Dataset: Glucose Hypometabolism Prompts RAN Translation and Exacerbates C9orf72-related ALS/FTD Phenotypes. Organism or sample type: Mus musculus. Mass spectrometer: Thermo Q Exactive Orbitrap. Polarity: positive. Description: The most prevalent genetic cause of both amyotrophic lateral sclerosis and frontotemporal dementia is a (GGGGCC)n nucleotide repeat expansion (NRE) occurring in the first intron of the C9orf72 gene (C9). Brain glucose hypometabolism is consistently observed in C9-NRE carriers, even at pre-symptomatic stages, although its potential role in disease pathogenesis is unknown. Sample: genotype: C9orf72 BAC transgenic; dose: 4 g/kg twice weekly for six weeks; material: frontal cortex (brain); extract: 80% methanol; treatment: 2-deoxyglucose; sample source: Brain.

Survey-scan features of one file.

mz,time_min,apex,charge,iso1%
130.049,8.71,4.4e5,-,-
172.060,8.71,2.8e5,-,-
102.055,8.71,1.5e5,-,-
233.050,8.71,1.2e5,-,-
227.042,8.71,1.2e5,-,-
146.111,8.71,9.5e4,-,-
684.199,8.71,4.4e4,-,-
183.061,8.71,4.4e4,-,-
139.017,8.73,1.5e5,-,-
145.133,8.73,6.5e4,-,-
157.133,8.73,4.8e4,-,-
131.118,8.73,4.5e4,-,-
148.124,8.73,4.2e4,-,-
217.154,8.75,4.7e5,1,11
421.200,8.75,2.6e5,-,-
228.089,8.75,1.1e5,-,-
225.029,8.75,9.0e4,-,-
122.071,8.75,8.9e4,-,-
321.074,8.75,8.3e4,-,-
182.071,8.75,8.0e4,-,-
156.057,8.75,7.9e4,-,-
158.012,8.75,4.8e4,-,-
670.355,8.75,4.5e4,-,-
116.107,8.77,4.9e5,-,-
247.165,8.77,4.7e5,-,-
443.182,8.77,4.4e5,1,12
162.106,8.77,4.0e5,-,-
229.079,8.77,3.5e5,-,-
144.101,8.77,2.6e5,-,-
147.043,8.77,2.5e5,1,15
119.049,8.77,2.1e5,-,-
147.117,8.77,1.9e5,-,-
280.048,8.77,1.2e5,-,-
133.105,8.77,1.0e5,-,-
297.143,8.77,8.4e4,-,-
180.101,8.77,8.2e4,-,-
401.100,8.77,6.5e4,-,-
127.122,8.77,5.4e4,-,-
303.090,8.77,4.7e4,-,-
183.077,8.77,4.6e4,-,-
153.102,8.77,4.6e4,-,-
96.063,8.77,3.7e4,-,-
137.059,8.77,3.7e4,-,-
134.117,8.79,4.7e5,1,7
123.044,8.79,3.8e5,1,9
226.044,8.79,2.6e5,-,-
100.112,8.79,2.5e5,-,-
243.059,8.79,2.2e5,-,-
223.107,8.79,2.0e5,-,-
171.027,8.79,1.6e5,-,-
122.073,8.79,1.0e5,-,-
287.095,8.79,8.1e4,-,-
144.047,8.79,7.8e4,-,-
228.097,8.79,6.3e4,-,-
141.102,8.79,6.0e4,-,-
250.050,8.79,5.5e4,-,-
112.112,8.79,5.1e4,-,-
155.117,8.79,5.0e4,-,-
346.031,8.79,3.6e4,-,-
261.143,8.81,1.2e5,-,-
343.056,8.81,7.4e4,-,-
190.118,8.81,7.2e4,-,-
225.071,8.81,7.1e4,-,-
164.070,8.81,6.6e4,-,-
150.112,8.81,6.3e4,-,-
126.066,8.81,4.3e4,-,-
423.082,8.81,4.1e4,-,-
384.033,8.81,3.8e4,-,-
84.044,8.81,3.6e4,-,-
357.212,8.84,1.9e5,1,23
143.081,8.84,1.8e5,-,-
216.095,8.84,1.7e5,-,-
201.086,8.84,1.6e5,-,-
137.079,8.84,1.5e5,-,-
118.065,8.84,1.0e5,-,-
182.089,8.84,9.5e4,-,-
198.096,8.84,8.4e4,-,-
302.030,8.84,8.1e4,-,-
257.123,8.84,7.7e4,-,-
244.093,8.84,7.4e4,-,-
226.154,8.84,6.8e4,-,-
120.102,8.84,6.2e4,-,-
347.093,8.84,6.1e4,-,-
160.096,8.84,5.5e4,-,-
208.039,8.84,5.5e4,-,-
208.990,8.84,4.2e4,-,-
228.083,8.84,3.9e4,-,-
187.107,8.84,3.5e4,-,-
144.065,8.86,5.4e5,-,-
84.081,8.86,5.0e5,1,6
173.091,8.86,5.0e5,1,9
200.022,8.86,4.3e5,-,-
165.050,8.86,3.3e5,-,-
333.168,8.86,1.9e5,-,-
134.081,8.86,1.8e5,-,-
185.021,8.86,1.0e5,-,-
261.075,8.86,9.1e4,-,-
248.112,8.86,8.3e4,-,-
246.180,8.86,8.1e4,-,-
174.127,8.86,8.0e4,-,-
167.012,8.86,7.2e4,-,-
158.165,8.86,7.1e4,-,-
168.065,8.86,6.9e4,-,-
240.065,8.86,6.8e4,-,-
248.169,8.86,6.4e4,-,-
295.128,8.86,5.1e4,-,-
99.055,8.86,5.0e4,-,-
205.081,8.86,5.0e4,-,-
198.168,8.86,4.6e4,-,-
212.148,8.86,3.8e4,-,-
246.144,8.86,3.7e4,-,-
301.111,8.88,2.2e5,-,-
115.086,8.88,1.3e5,-,-
146.165,8.88,1.1e5,-,-
138.091,8.88,9.0e4,-,-
183.073,8.88,6.9e4,-,-
184.107,8.88,5.5e4,-,-
220.048,8.88,5.1e4,-,-
156.101,8.88,4.0e4,-,-
244.057,8.88,4.0e4,-,-
98.975,8.88,3.8e4,-,-
270.063,8.88,3.8e4,-,-
112.050,8.88,3.5e4,-,-
204.122,8.90,1.1e5,-,-
304.174,8.90,9.5e4,-,-
301.161,8.90,7.8e4,-,-
113.107,8.90,5.9e4,-,-
89.059,8.90,5.7e4,-,-
139.086,8.90,5.7e4,-,-
165.113,8.90,5.2e4,-,-
260.043,8.90,4.2e4,-,-
194.084,8.90,3.7e4,-,-
130.122,8.90,3.6e4,-,-
202.081,8.92,4.0e5,-,-
222.004,8.92,2.9e5,-,-
199.038,8.92,1.9e5,-,-
314.181,8.92,1.4e5,-,-
284.155,8.92,7.7e4,-,-
121.064,8.92,6.6e4,-,-
200.058,8.92,6.5e4,-,-
226.090,8.92,6.0e4,-,-
185.114,8.92,5.0e4,-,-
142.049,8.92,4.9e4,-,-
156.050,8.92,4.4e4,-,-
493.232,8.92,3.8e4,-,-
224.112,8.94,4.7e5,1,10
224.063,8.94,3.6e5,1,7
201.038,8.94,3.2e5,-,-
103.050,8.94,1.7e5,-,-
256.112,8.94,1.5e5,-,-
151.086,8.94,8.0e4,-,-
169.079,8.94,7.7e4,-,-
172.133,8.94,4.3e4,-,-
178.107,8.94,4.2e4,-,-
317.128,8.94,3.6e4,-,-
163.082,8.96,4.3e5,-,-
112.999,8.96,2.2e5,-,-
231.000,8.96,1.3e5,-,-
128.953,8.96,1.2e5,-,-
166.097,8.96,9.0e4,-,-
107.049,8.96,7.3e4,-,-
87.044,8.96,5.2e4,-,-
179.994,8.96,5.0e4,-,-
211.096,8.96,4.0e4,-,-
100.075,8.98,2.1e5,-,-
209.018,8.98,1.4e5,-,-
154.026,8.98,1.4e5,-,-
206.102,8.98,1.3e5,-,-
158.117,8.98,1.1e5,-,-
242.052,8.98,1.0e5,-,-
352.122,8.98,9.3e4,-,-
262.981,8.98,8.0e4,-,-
241.226,8.98,7.6e4,-,-
347.138,8.98,6.7e4,-,-
288.127,8.98,5.0e4,-,-
217.104,8.98,4.6e4,-,-
186.185,8.98,4.3e4,-,-
497.132,8.98,3.9e4,-,-
230.139,8.98,3.5e4,-,-
125.071,9.00,2.7e5,1,9
233.914,9.00,2.4e5,-,-
90.091,9.00,2.4e5,-,-
74.060,9.00,2.0e5,-,-
213.123,9.00,1.1e5,-,-
184.071,9.00,1.1e5,-,-
127.086,9.00,1.0e5,-,-
201.097,9.00,9.3e4,-,-
177.136,9.00,6.4e4,-,-
227.113,9.00,6.1e4,-,-
121.039,9.00,5.8e4,-,-
112.039,9.00,5.1e4,-,-
171.089,9.00,4.3e4,-,-
218.033,9.00,4.2e4,-,-
144.927,9.00,3.8e4,-,-
208.132,9.00,3.6e4,-,-
244.128,9.02,4.5e5,1,12
266.145,9.02,1.4e5,-,-
247.128,9.02,7.6e4,-,-
186.061,9.02,7.3e4,-,-
258.096,9.02,7.3e4,-,-
